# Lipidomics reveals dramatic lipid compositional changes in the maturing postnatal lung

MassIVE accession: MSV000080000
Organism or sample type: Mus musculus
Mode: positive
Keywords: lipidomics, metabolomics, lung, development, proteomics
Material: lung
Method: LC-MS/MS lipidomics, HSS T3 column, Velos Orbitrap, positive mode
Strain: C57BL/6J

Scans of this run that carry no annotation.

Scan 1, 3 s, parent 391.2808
mass: [113.0627, 148.9718, 166.9451, 261.0215, 279.1540, 373.2583]
RelativeIntensity: [490, 1000, 234, 212, 871, 78]

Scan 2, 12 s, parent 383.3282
mass: [137.1614, 163.1120, 173.1798, 189.1621, 199.2251, 229.2429, 243.1829, 247.2414, 257.1678, 286.9853, 297.2561, 301.3224, 327.2141, 339.3086, 341.4080, 355.3216, 365.2777, 366.3354]
RelativeIntensity: [76, 229, 82, 72, 88, 77, 76, 886, 88, 152, 72, 74, 72, 121, 90, 74, 1000, 100]

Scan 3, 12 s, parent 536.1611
mass: [149.0436, 167.0539, 221.0823, 223.0618, 239.0929, 281.0487, 299.0592, 341.0150, 344.9738, 359.0255, 415.0335]
RelativeIntensity: [439, 179, 97, 93, 70, 514, 1000, 58, 218, 165, 394]

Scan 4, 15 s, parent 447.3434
mass: [99.0609, 140.0784, 141.1248, 149.1117, 289.0297, 307.1082, 387.0214, 429.1243, 431.0191, 432.1106]
RelativeIntensity: [162, 43, 825, 42, 870, 235, 51, 109, 1000, 52]

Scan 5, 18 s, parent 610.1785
mass: [149.0437, 167.0541, 221.0825, 239.0928, 281.0490, 285.0074, 299.0594, 344.9740, 355.0672, 400.9812, 415.0331, 418.9915]
RelativeIntensity: [160, 58, 253, 171, 106, 306, 214, 54, 1000, 120, 105, 79]

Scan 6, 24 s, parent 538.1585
mass: [149.0438, 151.0406, 167.0542, 169.0505, 221.0833, 281.0486, 282.0498, 283.0461, 299.0595, 300.0596, 301.0569, 344.9721, 345.9720, 346.9714, 359.0251, 361.0242, 415.0315, 417.0321]
RelativeIntensity: [749, 201, 277, 89, 94, 471, 191, 428, 755, 356, 1000, 122, 118, 336, 133, 241, 91, 535]

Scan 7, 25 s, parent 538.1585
mass: [281.0290, 282.0505, 282.9763, 505.0660, 520.2686, 521.1186]
RelativeIntensity: [96, 46, 137, 392, 46, 1000]

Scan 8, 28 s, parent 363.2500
mass: [99.1108, 149.0329, 245.8216, 247.1277, 265.0157, 344.9517, 345.8508]
RelativeIntensity: [235, 155, 46, 1000, 326, 187, 66]

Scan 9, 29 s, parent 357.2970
mass: [71.0890, 87.0632, 115.0246, 133.0414, 227.1143, 244.0153, 245.1069, 276.0834, 283.2930, 297.0884, 299.0519, 312.2668, 315.7193, 316.8591, 339.0308, 339.9990]
RelativeIntensity: [41, 45, 466, 239, 154, 42, 1000, 59, 157, 70, 70, 99, 233, 55, 449, 172]

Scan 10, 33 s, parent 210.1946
mass: [138.0305, 153.1075, 168.0952, 192.1524, 193.1298]
RelativeIntensity: [1000, 181, 71, 110, 67]

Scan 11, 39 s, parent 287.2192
mass: [71.0803, 97.0563, 126.0713, 142.1491, 165.0397, 177.0659, 212.7991, 217.0946, 224.9544, 227.1348, 231.0291, 241.1328, 244.1208, 245.0885, 264.9353, 269.1593, 270.0900, 271.1302]
RelativeIntensity: [78, 95, 86, 50, 132, 731, 89, 57, 254, 365, 164, 259, 144, 44, 75, 1000, 768, 256]

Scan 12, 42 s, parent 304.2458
mass: [213.9991, 216.0608, 223.1775, 229.0579, 231.2305, 244.0037, 245.1804, 246.0822, 257.8340, 259.3165, 259.9611, 260.9556, 269.1638, 277.2388, 286.1405, 287.1621]
RelativeIntensity: [80, 47, 68, 96, 79, 119, 87, 84, 201, 404, 42, 186, 193, 174, 798, 1000]

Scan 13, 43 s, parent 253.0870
mass: [141.1836, 155.1334, 169.1632, 193.1257, 194.2341, 195.1414, 196.1811, 207.1890, 210.1746, 211.0538, 217.1626, 235.2742, 236.1956]
RelativeIntensity: [40, 46, 78, 82, 77, 175, 166, 119, 78, 89, 192, 1000, 149]

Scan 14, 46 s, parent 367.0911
mass: [133.0572, 159.1465, 161.1441, 185.1175, 211.2671, 227.2619, 237.2359, 255.1634, 283.1049, 307.3018, 308.9040, 311.1848, 323.7251, 325.2180, 332.3578, 340.0550, 349.1584, 350.4013]
RelativeIntensity: [92, 156, 86, 91, 85, 82, 87, 61, 60, 61, 1000, 74, 76, 64, 65, 725, 625, 168]

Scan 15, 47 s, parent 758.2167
mass: [184.1786, 221.0559, 281.0479, 341.2417, 355.1037, 371.1453, 429.1270, 458.5211, 503.2316, 540.3281, 575.8511, 649.5474, 660.3877, 684.4976, 713.5991, 714.7227, 730.7257, 740.8005]
RelativeIntensity: [46, 134, 1000, 106, 177, 44, 452, 46, 917, 83, 62, 66, 86, 79, 54, 47, 58, 94]

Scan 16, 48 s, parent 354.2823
mass: [103.0501, 175.0385, 211.0989, 266.9757, 295.0284, 309.2541, 310.2714, 312.1621, 312.9356, 313.8397, 336.3373, 337.1535]
RelativeIntensity: [1000, 547, 87, 51, 74, 50, 67, 54, 83, 54, 248, 518]

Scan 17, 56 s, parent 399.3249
mass: [129.0387, 147.1230, 173.0440, 199.0308, 201.1392, 215.1116, 247.2237, 255.1652, 256.0544, 273.2021, 299.0713, 300.1269, 338.8223, 340.7532, 355.4335, 364.2202, 381.1984, 382.1689]
RelativeIntensity: [237, 67, 100, 60, 72, 79, 123, 859, 99, 356, 952, 90, 97, 65, 163, 60, 1000, 88]

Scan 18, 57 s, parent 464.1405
mass: [107.0435, 123.0785, 171.1723, 403.6899, 404.7570, 419.3090, 421.7271, 445.9496, 447.1791]
RelativeIntensity: [42, 63, 60, 68, 76, 144, 48, 218, 1000]

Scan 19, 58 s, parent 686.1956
mass: [221.1126, 340.9284, 342.9991, 355.0579, 356.0299, 357.0161, 372.9247, 428.9620, 430.0916, 431.0630, 447.2607, 588.7658, 625.7170, 641.4842, 653.4555, 667.2767, 669.0086]
RelativeIntensity: [51, 71, 197, 299, 86, 233, 64, 363, 339, 1000, 152, 47, 66, 97, 88, 91, 102]

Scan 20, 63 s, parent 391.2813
mass: [113.0571, 148.9600, 166.9486, 261.1946, 279.0688, 373.1244, 374.1320]
RelativeIntensity: [328, 1000, 185, 211, 856, 50, 44]

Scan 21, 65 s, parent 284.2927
mass: [100.0827, 113.0821, 123.1559, 173.0949, 202.9623, 209.0997, 211.1567, 216.1720, 220.7547, 222.9929, 225.2088, 239.1228, 240.0472, 242.1759, 248.8857, 257.3141, 266.1597, 267.2100]
RelativeIntensity: [64, 105, 140, 96, 100, 69, 183, 125, 116, 79, 189, 306, 108, 303, 68, 101, 1000, 755]

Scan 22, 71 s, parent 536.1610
mass: [149.0437, 167.0541, 221.0823, 223.0618, 239.0930, 281.0489, 299.0594, 341.0161, 344.9737, 359.0253, 415.0334]
RelativeIntensity: [448, 155, 91, 78, 61, 526, 1000, 63, 224, 157, 389]

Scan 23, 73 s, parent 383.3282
mass: [135.0948, 137.1658, 157.0860, 161.0525, 163.1242, 174.9976, 191.0547, 213.0903, 233.1994, 247.1671, 253.1608, 259.2899, 271.2604, 322.9953, 325.2726, 335.1649, 365.2718, 366.1378]
RelativeIntensity: [122, 94, 86, 109, 208, 157, 111, 100, 86, 881, 153, 129, 130, 84, 130, 89, 1000, 142]

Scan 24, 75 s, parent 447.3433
mass: [99.1262, 141.0628, 148.9218, 286.7454, 289.0713, 307.1499, 343.2242, 386.8858, 428.8908, 430.1950, 431.0204]
RelativeIntensity: [233, 542, 61, 42, 1000, 244, 41, 115, 85, 139, 659]

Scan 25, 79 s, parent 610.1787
mass: [149.0437, 167.0540, 221.0825, 239.0929, 281.0491, 285.0074, 299.0593, 344.9745, 355.0672, 400.9810, 415.0344, 418.9916]
RelativeIntensity: [148, 52, 244, 155, 101, 301, 206, 41, 1000, 103, 93, 72]

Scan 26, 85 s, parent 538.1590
mass: [149.0436, 151.0401, 167.0540, 169.0506, 223.0608, 225.0456, 239.0920, 281.0489, 282.0486, 283.0459, 299.0592, 300.0598, 301.0568, 344.9744, 345.9762, 346.9708, 361.0226, 417.0298]
RelativeIntensity: [903, 271, 298, 106, 87, 87, 76, 439, 247, 486, 905, 421, 1000, 134, 147, 416, 157, 286]

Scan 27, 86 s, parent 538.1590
mass: [280.9798, 281.9840, 282.9887, 505.0223, 521.1020]
RelativeIntensity: [77, 46, 105, 349, 1000]

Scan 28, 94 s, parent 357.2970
mass: [115.0261, 133.0631, 227.1437, 245.1169, 246.2630, 255.1714, 265.2755, 269.0405, 296.9510, 301.7775, 311.0919, 312.1479, 316.9277, 328.9966, 336.9997, 339.0703, 339.9484]
RelativeIntensity: [517, 214, 155, 1000, 96, 60, 121, 128, 51, 49, 60, 44, 71, 55, 54, 319, 113]

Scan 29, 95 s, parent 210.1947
mass: [113.0882, 138.0783, 153.1791, 168.0584, 192.0799]
RelativeIntensity: [58, 1000, 169, 45, 141]

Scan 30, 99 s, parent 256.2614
mass: [84.0257, 85.0343, 88.0343, 96.0649, 117.1031, 130.0756, 139.1665, 157.0662, 164.1611, 186.0186, 187.1657, 196.1123, 196.9236, 213.1692, 215.1437, 220.1501, 238.2256, 239.1309]
RelativeIntensity: [102, 55, 67, 64, 78, 68, 82, 128, 103, 115, 133, 241, 133, 102, 212, 124, 1000, 373]

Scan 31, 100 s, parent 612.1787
mass: [267.0445, 269.0264, 281.9591, 283.0598, 355.0417, 355.9788, 357.0183, 417.1120, 526.8663, 536.7370, 594.6327, 595.2878]
RelativeIntensity: [47, 41, 48, 46, 513, 332, 1000, 71, 44, 44, 50, 72]

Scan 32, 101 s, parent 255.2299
mass: [123.1187, 135.1074, 143.0999, 149.0697, 157.1240, 190.9659, 213.1028, 219.1726, 220.2019, 237.1351, 237.7457]
RelativeIntensity: [53, 44, 52, 63, 48, 55, 79, 123, 54, 1000, 123]

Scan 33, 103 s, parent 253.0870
mass: [127.0887, 138.1227, 150.9857, 155.1783, 175.0085, 178.1779, 191.1844, 193.0218, 194.0842, 194.9991, 196.1661, 197.0686, 207.2653, 211.1058, 217.1850, 235.2255, 236.2252]
RelativeIntensity: [50, 178, 73, 49, 48, 98, 41, 63, 53, 54, 204, 117, 115, 119, 153, 1000, 231]

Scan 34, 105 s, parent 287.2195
mass: [104.0181, 143.0970, 177.0312, 186.9240, 189.0491, 203.2318, 213.0786, 224.1461, 224.9051, 226.9627, 228.2025, 229.0625, 230.0928, 234.1800, 243.2261, 245.0281, 256.8151, 269.1825]
RelativeIntensity: [89, 167, 1000, 100, 88, 95, 81, 115, 158, 198, 131, 148, 252, 80, 95, 211, 102, 602]

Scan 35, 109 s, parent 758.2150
mass: [220.9698, 281.0944, 299.2894, 355.1274, 414.9678, 429.0411, 503.0941, 670.6882, 683.6670, 714.9856, 741.0098]
RelativeIntensity: [51, 565, 172, 69, 52, 320, 1000, 44, 63, 74, 122]

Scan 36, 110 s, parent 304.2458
mass: [113.1108, 129.0409, 132.1299, 180.1737, 195.1625, 203.1564, 213.1375, 241.0688, 246.0528, 256.1430, 258.8849, 259.9524, 260.9075, 262.9308, 269.2514, 276.0914, 286.0811, 287.1808]
RelativeIntensity: [84, 88, 98, 83, 145, 165, 101, 68, 142, 86, 183, 140, 326, 325, 222, 65, 97, 1000]

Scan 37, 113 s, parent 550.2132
mass: [206.9937, 220.9864, 295.0267, 312.1218, 369.1655, 433.2627, 443.2338, 461.8184, 469.0064, 487.1734, 490.2086, 491.1992, 505.5418, 506.9248, 518.8606, 520.8751, 531.7434, 533.1379]
RelativeIntensity: [98, 531, 90, 79, 428, 62, 176, 72, 90, 129, 66, 115, 149, 82, 68, 72, 331, 1000]

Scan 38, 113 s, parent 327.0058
mass: [98.9836, 128.9527, 174.9907]
RelativeIntensity: [1000, 53, 354]

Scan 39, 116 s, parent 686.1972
mass: [221.1828, 281.1470, 296.9308, 341.3488, 343.1575, 355.0934, 356.0126, 357.0315, 369.1542, 371.0264, 429.0756, 430.0889, 431.1058, 432.2138, 447.0441, 598.7748, 610.9976, 669.6046]
RelativeIntensity: [56, 95, 101, 104, 148, 236, 69, 88, 90, 82, 682, 437, 1000, 67, 92, 48, 97, 66]

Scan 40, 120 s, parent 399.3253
mass: [111.1187, 129.0456, 173.0296, 199.0680, 233.2754, 255.1433, 273.1890, 287.2267, 289.2743, 299.1668, 339.0141, 341.2684, 353.4250, 354.8746, 356.0164, 363.3161, 381.2809]
RelativeIntensity: [56, 96, 42, 132, 57, 1000, 376, 59, 58, 517, 68, 51, 62, 97, 52, 43, 736]

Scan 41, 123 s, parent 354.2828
mass: [103.0205, 175.1027, 211.1620, 252.2433, 267.0994, 272.2222, 273.0775, 293.8978, 295.0480, 296.0346, 309.2504, 312.1461, 313.0339, 314.0049, 336.2877, 337.2353]
RelativeIntensity: [1000, 640, 43, 42, 151, 48, 46, 103, 101, 50, 137, 68, 40, 54, 231, 353]

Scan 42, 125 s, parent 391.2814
mass: [113.0986, 148.9638, 166.9831, 261.0958, 279.0866]
RelativeIntensity: [422, 1000, 243, 253, 911]

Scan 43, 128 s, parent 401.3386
mass: [159.0899, 199.1594, 257.2125, 355.3652, 365.2840, 366.3073, 383.3025, 384.2675]
RelativeIntensity: [46, 58, 88, 47, 277, 57, 1000, 139]

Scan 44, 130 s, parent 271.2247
mass: [135.0054, 178.0976, 179.1487, 198.9811, 209.0986, 211.2072, 212.9293, 215.0575, 225.1606, 227.0026, 228.1018, 229.0931, 230.0800, 235.1625, 236.1215, 251.1357, 253.1500, 254.0948]
RelativeIntensity: [91, 174, 90, 100, 217, 103, 89, 217, 193, 106, 136, 96, 112, 224, 101, 121, 1000, 302]

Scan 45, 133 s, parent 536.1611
mass: [149.0436, 167.0541, 221.0825, 223.0619, 239.0931, 281.0487, 299.0593, 341.0156, 344.9734, 359.0253, 415.0332]
RelativeIntensity: [451, 167, 92, 92, 60, 522, 1000, 72, 244, 136, 413]

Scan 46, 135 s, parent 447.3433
mass: [141.0737, 149.1841, 289.0366, 307.2149, 386.7388, 429.1692, 431.1271]
RelativeIntensity: [645, 70, 1000, 92, 75, 218, 696]

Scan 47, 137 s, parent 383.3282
mass: [95.1196, 159.0560, 163.1475, 165.1278, 175.1454, 189.1266, 191.1052, 247.2610, 253.1593, 273.2992, 287.2076, 308.8329, 313.3557, 323.8513, 340.9682, 355.4086, 365.1961, 366.0326]
RelativeIntensity: [195, 81, 449, 86, 167, 98, 163, 469, 107, 78, 93, 100, 135, 179, 115, 212, 1000, 222]

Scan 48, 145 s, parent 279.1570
mass: [149.1021, 163.0481, 164.0621, 167.1039, 183.1686, 205.0556, 207.2485, 232.9497, 236.2310, 243.2116, 251.2478, 261.1756]
RelativeIntensity: [242, 84, 55, 72, 47, 1000, 96, 40, 80, 119, 71, 518]

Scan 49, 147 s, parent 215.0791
mass: [92.9071, 95.0844, 115.9632, 159.0869, 169.8677, 172.9424, 173.9586, 191.8858, 191.9686]
RelativeIntensity: [304, 646, 593, 310, 379, 1000, 389, 385, 459]

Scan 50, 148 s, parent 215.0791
mass: [95.0754, 129.0675, 141.1576, 155.0493, 157.1008, 169.1711, 173.0845, 173.9488, 175.0378, 180.1481, 183.2180, 197.0980, 198.1391]
RelativeIntensity: [59, 51, 84, 183, 115, 138, 46, 166, 55, 106, 68, 1000, 111]

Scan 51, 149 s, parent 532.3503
mass: [319.1069, 375.1693, 431.2311, 487.2932, 532.3511]
RelativeIntensity: [44, 1000, 792, 287, 51]

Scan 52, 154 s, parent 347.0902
mass: [147.0398, 151.0795, 189.1786, 259.1450, 284.1412, 285.1730, 287.1624, 291.0094, 297.2107, 301.2008, 302.2237, 303.2027, 304.1540, 315.1567, 319.3362, 328.1703, 329.1946, 330.0850]
RelativeIntensity: [96, 96, 85, 72, 128, 118, 139, 139, 103, 144, 159, 121, 283, 279, 74, 172, 1000, 157]

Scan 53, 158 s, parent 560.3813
mass: [203.1625, 313.0643, 388.2098, 401.8127, 403.2114, 435.3998, 461.3386, 467.3113, 479.2982, 480.1961, 483.3136, 485.3272, 487.3924, 497.3309, 515.2753, 525.2994, 542.2378, 543.3442]
RelativeIntensity: [137, 115, 330, 102, 1000, 176, 98, 438, 306, 103, 125, 168, 489, 362, 890, 117, 663, 330]

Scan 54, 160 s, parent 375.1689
mass: [263.0450, 319.1070, 375.1699]
RelativeIntensity: [1000, 831, 176]

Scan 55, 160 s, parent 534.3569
mass: [432.2036, 433.2171, 488.2793, 489.2454, 517.2775]
RelativeIntensity: [81, 207, 197, 1000, 127]

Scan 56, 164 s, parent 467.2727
mass: [410.9641, 422.2376, 449.1904, 450.0988, 458.6749]
RelativeIntensity: [153, 124, 317, 1000, 59]

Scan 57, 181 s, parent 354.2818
mass: [103.0617, 175.0152, 336.2553, 337.2001]
RelativeIntensity: [1000, 645, 119, 324]

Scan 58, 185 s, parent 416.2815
mass: [133.0849, 169.9844, 177.1105, 251.9866]
RelativeIntensity: [131, 1000, 43, 243]

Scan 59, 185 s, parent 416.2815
mass: [268.9635, 333.9580, 334.9846, 371.1979]
RelativeIntensity: [101, 1000, 44, 209]

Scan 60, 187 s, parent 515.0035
mass: [104.9917, 186.9939, 268.9962]
RelativeIntensity: [363, 1000, 483]

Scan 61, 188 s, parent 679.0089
mass: [104.9916, 186.9937, 268.9961]
RelativeIntensity: [112, 468, 1000]

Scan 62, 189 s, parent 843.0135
mass: [514.9672, 597.0703, 678.9615, 760.9318]
RelativeIntensity: [319, 70, 1000, 301]

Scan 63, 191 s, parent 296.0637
mass: [104.1063, 236.9903, 296.0634]
RelativeIntensity: [1000, 438, 197]

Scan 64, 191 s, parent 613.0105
mass: [354.9668, 356.0793, 356.9764, 358.0132, 368.9917, 417.0684, 432.9756, 449.0188, 490.9240, 512.9039, 514.9367, 515.7357, 529.0531, 530.8839, 531.6194, 553.1061, 554.8786, 568.8937]
RelativeIntensity: [91, 221, 245, 131, 54, 53, 60, 577, 53, 53, 793, 78, 119, 1000, 54, 98, 248, 572]

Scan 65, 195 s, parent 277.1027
mass: [94.9290, 96.9241, 96.9289, 277.1025]
RelativeIntensity: [343, 1000, 238, 677]

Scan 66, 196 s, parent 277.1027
mass: [94.9536, 96.8899, 108.9269, 176.8658, 178.8631, 192.9035, 194.9255, 203.1239, 259.0815, 262.8456]
RelativeIntensity: [255, 1000, 108, 187, 528, 40, 172, 61, 182, 43]

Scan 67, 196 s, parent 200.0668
mass: [93.9949, 117.8497, 140.9939, 160.8996, 163.8681, 175.9861, 197.9409, 200.0676]
RelativeIntensity: [110, 158, 624, 189, 132, 125, 126, 1000]

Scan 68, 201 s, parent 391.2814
mass: [113.1036, 148.9614, 166.9837, 260.9593, 279.0861]
RelativeIntensity: [456, 1000, 184, 241, 840]

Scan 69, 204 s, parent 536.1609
mass: [149.0437, 167.0542, 221.0826, 223.0617, 239.0930, 281.0491, 299.0595, 341.0158, 344.9737, 359.0261, 415.0339]
RelativeIntensity: [433, 153, 81, 84, 62, 497, 1000, 65, 215, 151, 384]

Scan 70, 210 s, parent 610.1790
mass: [149.0435, 167.0542, 221.0823, 225.0412, 239.0928, 266.9977, 281.0485, 285.0071, 299.0589, 344.9734, 355.0668, 400.9810, 415.0331, 418.9917]
RelativeIntensity: [415, 156, 432, 60, 297, 46, 219, 1000, 435, 157, 835, 182, 59, 179]

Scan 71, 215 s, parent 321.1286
mass: [84.0973, 97.1006, 189.1576, 195.1476, 203.1496, 205.1693, 215.1876, 233.0702, 245.0410, 247.1421, 250.1815, 257.2137, 261.0374, 275.2271, 285.0724, 303.2388, 304.2793, 312.1221]
RelativeIntensity: [96, 176, 230, 137, 123, 127, 133, 106, 94, 163, 90, 283, 105, 433, 108, 1000, 344, 203]

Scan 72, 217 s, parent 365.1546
mass: [222.1770, 249.1878, 252.7130, 265.0963, 269.2766, 302.1261, 302.7848, 306.2087, 311.2164, 319.1410, 321.1054, 321.7949, 330.2532, 332.0819, 333.1105, 347.1999, 348.0674, 356.1955]
RelativeIntensity: [140, 157, 159, 178, 159, 131, 156, 146, 275, 729, 583, 139, 320, 132, 222, 1000, 197, 137]

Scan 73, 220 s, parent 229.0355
mass: [83.1168, 95.0529, 103.0522, 111.0767, 113.1281, 116.1047, 131.0351, 169.0856, 171.0845, 172.1445, 181.0055, 185.0796, 186.1041, 193.2350, 197.1113, 201.1209, 211.0641, 212.1142]
RelativeIntensity: [104, 90, 328, 135, 81, 382, 99, 157, 103, 110, 229, 112, 83, 85, 153, 145, 1000, 228]

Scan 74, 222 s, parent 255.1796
mass: [141.1094, 155.0474, 167.1433, 198.1226, 198.9508, 212.1057, 219.2414, 227.1957, 237.2378, 238.1638]
RelativeIntensity: [75, 242, 41, 1000, 45, 284, 82, 186, 296, 46]
